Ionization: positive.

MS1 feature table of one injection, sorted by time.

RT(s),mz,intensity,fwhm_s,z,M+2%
1044,636.635,5.4e1,25,-,-
1044,535.506,2.3e1,5,-,-
1044,149.935,1.1e1,9,-,-
1044,646.631,4.4e1,15,-,-
1044,621.609,3.5e1,4,-,-
1044,550.531,3.4e1,8,-,-
1044,624.644,3.3e1,4,-,-
1044,548.518,2.8e1,11,-,-
1044,567.572,2.8e1,5,-,-
1044,728.673,2.3e1,6,-,-
1044,656.616,1.9e1,3,-,-
1045,622.626,5.0e1,3,-,-
1045,564.542,4.9e1,7,-,-
1045,647.611,3.1e1,7,-,-
1045,399.319,2.9e1,3,-,-
1045,724.693,2.1e1,10,-,-
1045,671.636,2.0e1,5,-,-
1045,486.264,9.2e0,5,-,-
1045,644.607,4.6e1,15,-,-
1045,630.593,3.4e1,5,-,-
1045,628.588,2.8e1,4,-,-
1045,524.525,2.7e1,5,-,-
1045,575.539,2.6e1,6,-,-
1045,675.641,2.5e1,3,-,-
1045,226.960,2.4e1,4,-,-
1046,547.499,2.2e1,7,-,-
1046,506.481,1.4e1,4,-,-
1046,632.613,4.9e1,11,-,-
1046,662.663,4.3e1,3,-,-
1047,622.630,4.3e1,6,-,-
1047,660.638,4.3e1,7,-,-
1047,103.956,2.6e1,10,-,-
1047,217.109,2.6e1,8,-,-
1047,147.937,1.3e1,3,-,-
1047,530.475,1.2e1,3,-,-
1047,484.486,1.2e1,6,-,-
1047,576.547,3.8e1,4,-,-
1047,552.553,3.8e1,2,-,-
1047,678.678,3.2e1,4,-,-
1047,339.356,3.0e1,6,-,-
1047,556.595,2.0e1,4,-,-
1047,673.650,1.9e1,6,-,-
1047,149.931,1.2e1,9,-,-
1047,701.683,1.1e1,7,-,-
1048,580.582,5.1e1,3,-,-
1048,182.195,4.6e1,12,-,-
1048,604.584,3.5e1,4,-,-
1048,536.524,2.9e1,5,-,-
1048,730.710,1.9e1,3,-,-
1048,750.742,1.6e1,6,-,-
1048,511.502,1.5e1,6,-,-
1048,564.555,4.2e1,5,-,-
1048,659.619,2.7e1,3,-,-
1048,565.552,2.7e1,8,-,-
1048,716.678,2.4e1,8,-,-
1048,510.505,2.0e1,4,-,-
1048,124.094,1.1e1,6,-,-
1048,765.712,6.1e0,3,-,-
1049,623.613,4.8e1,4,-,-
1049,632.603,4.6e1,5,-,-
1049,540.548,3.7e1,11,-,-
1049,236.967,9.8e0,4,-,-
1049,633.605,4.6e1,8,-,-
1049,638.649,3.7e1,4,-,-
1049,562.545,3.0e1,3,-,-
1049,589.552,2.9e1,10,-,-
1049,304.980,1.2e1,7,-,-
1050,630.596,3.3e1,8,-,-
1050,682.664,2.8e1,7,-,-
1050,362.935,1.1e1,5,-,-
1050,634.625,5.4e1,17,-,-
1050,620.616,5.2e1,4,-,-
1050,102.127,4.4e1,4,-,-
1050,590.571,4.3e1,14,-,-
1050,631.584,3.6e1,6,-,-
1050,684.633,2.4e1,4,-,-
1050,519.473,1.4e1,3,-,-
1050,340.360,8.1e0,4,-,-
1051,592.582,5.2e1,3,-,-
1051,596.612,5.0e1,10,-,-
1051,678.666,4.2e1,8,-,-
1051,621.622,3.5e1,4,-,-
1051,638.635,3.4e1,5,-,-
1051,579.560,3.0e1,6,-,-
1051,626.562,2.6e1,5,-,-
1051,522.509,2.5e1,9,-,-
1051,560.525,2.4e1,5,-,-
1051,697.678,1.7e1,3,-,-
1051,326.882,1.2e1,3,-,-
1051,301.158,1.0e1,4,-,-
1051,273.172,4.3e1,6,-,-
1051,581.578,3.7e1,4,-,-
1051,550.540,2.7e1,4,-,-
1051,547.499,2.1e1,5,-,-
1051,760.713,1.7e1,3,-,-
1051,506.470,1.6e1,4,-,-
1051,147.935,1.1e1,4,-,-
1052,553.549,3.6e1,8,-,-
1052,593.585,3.4e1,7,-,-
1052,586.534,2.4e1,7,-,-
1052,526.430,1.8e1,5,-,-
1052,359.234,1.6e1,6,-,-
1052,498.498,1.3e1,6,-,-
1052,590.556,3.5e1,7,-,-
1052,619.598,3.3e1,10,-,-
1052,540.555,3.0e1,8,-,-
1052,617.599,2.8e1,6,-,-
1052,129.992,1.6e1,3,-,-
1053,658.620,3.1e1,5,-,-
1053,637.634,2.4e1,5,-,-
1053,632.609,3.8e1,4,-,-
1053,616.581,3.3e1,7,-,-
1053,602.574,2.7e1,5,-,-
1053,563.543,2.7e1,5,-,-
1053,102.092,1.7e1,4,-,-
1053,331.212,1.6e1,3,-,-
1053,170.104,9.1e0,5,-,-
1054,564.549,4.3e1,7,-,-
1054,536.528,2.9e1,6,-,-
1054,712.662,1.7e1,4,-,-
1054,635.624,3.6e1,7,-,-
1054,607.609,3.2e1,7,-,-
1054,672.651,2.7e1,4,-,-
1054,645.603,2.7e1,6,-,-
1054,627.562,2.1e1,3,-,-
1054,112.087,1.6e1,4,-,-
1055,182.195,4.3e1,5,-,-
1055,201.234,4.0e1,4,-,-
1055,643.591,2.6e1,3,-,-
1055,215.133,2.1e1,6,-,-
1055,783.197,1.8e1,3,-,-
1055,355.294,1.0e1,3,-,-
1055,621.603,3.4e1,3,-,-
1055,644.612,2.9e1,6,-,-
1056,629.577,3.1e1,7,-,-
1056,524.528,2.5e1,7,-,-
1056,544.492,1.5e1,4,-,-
1056,558.511,1.4e1,5,-,-
1056,625.637,1.4e1,4,-,-
1056,229.147,1.0e1,4,-,-
1056,130.161,7.2e0,3,-,-
1056,617.585,2.6e1,2,-,-
1056,145.991,2.4e1,4,-,-
1056,147.989,1.7e1,4,-,-
1057,623.634,3.5e1,4,-,-
1057,718.690,3.1e1,5,-,-
1057,546.494,2.8e1,7,-,-
1057,730.706,2.7e1,6,-,-
1057,744.708,2.4e1,3,-,-
1057,628.572,2.0e1,3,-,-
1057,619.590,3.3e1,7,-,-
1057,631.587,3.3e1,9,-,-
1057,487.373,1.8e1,4,-,-
1058,702.862,3.4e1,5,-,-
1058,603.561,3.2e1,6,-,-
1058,647.635,2.6e1,4,-,-
1058,682.619,2.0e1,5,-,-
1058,803.807,1.3e1,3,-,-
1058,508.939,1.2e1,5,-,-
1058,618.588,4.7e1,12,-,-
1058,594.585,4.5e1,4,-,-
1058,498.908,4.1e1,5,-,-
1058,568.583,3.7e1,2,-,-
1058,469.923,3.3e1,5,-,-
1058,614.550,2.3e1,4,-,-
1058,537.907,1.6e1,7,-,-
1059,566.902,4.6e1,6,-,-
1059,538.537,3.8e1,5,-,-
1059,581.567,3.5e1,5,-,-
1059,634.890,3.0e1,4,-,-
1059,615.551,2.9e1,6,-,-
1059,661.649,2.7e1,3,-,-
1059,542.563,2.3e1,10,-,-
1059,520.480,2.2e1,3,-,-
1059,687.679,1.8e1,3,-,-
1059,533.480,1.8e1,4,-,-
1059,530.466,1.3e1,4,-,-
1059,606.599,4.5e1,5,-,-
1059,608.613,4.4e1,5,-,-
1059,720.685,3.3e1,4,-,-
1059,591.565,3.2e1,7,-,-
1059,724.664,1.6e1,4,-,-
1059,558.501,1.6e1,5,-,-
1060,620.610,5.4e1,10,-,-
1060,716.685,2.9e1,5,-,-
1060,680.675,2.8e1,6,-,-
1060,802.805,2.4e1,4,-,-
1060,670.615,2.4e1,5,-,-
1060,100.113,1.3e1,2,-,-
1060,772.681,1.2e1,3,-,-
1060,550.529,4.1e1,7,-,-
1060,609.456,3.7e1,2,-,-
1060,734.780,3.2e1,4,-,-
1060,536.520,3.1e1,5,-,-
1060,526.522,3.1e1,5,-,-
1060,630.582,2.9e1,2,-,-
1060,585.517,2.1e1,5,-,-
1060,701.655,1.9e1,5,-,-
1060,555.595,1.1e1,5,-,-
1061,648.640,5.2e1,10,-,-
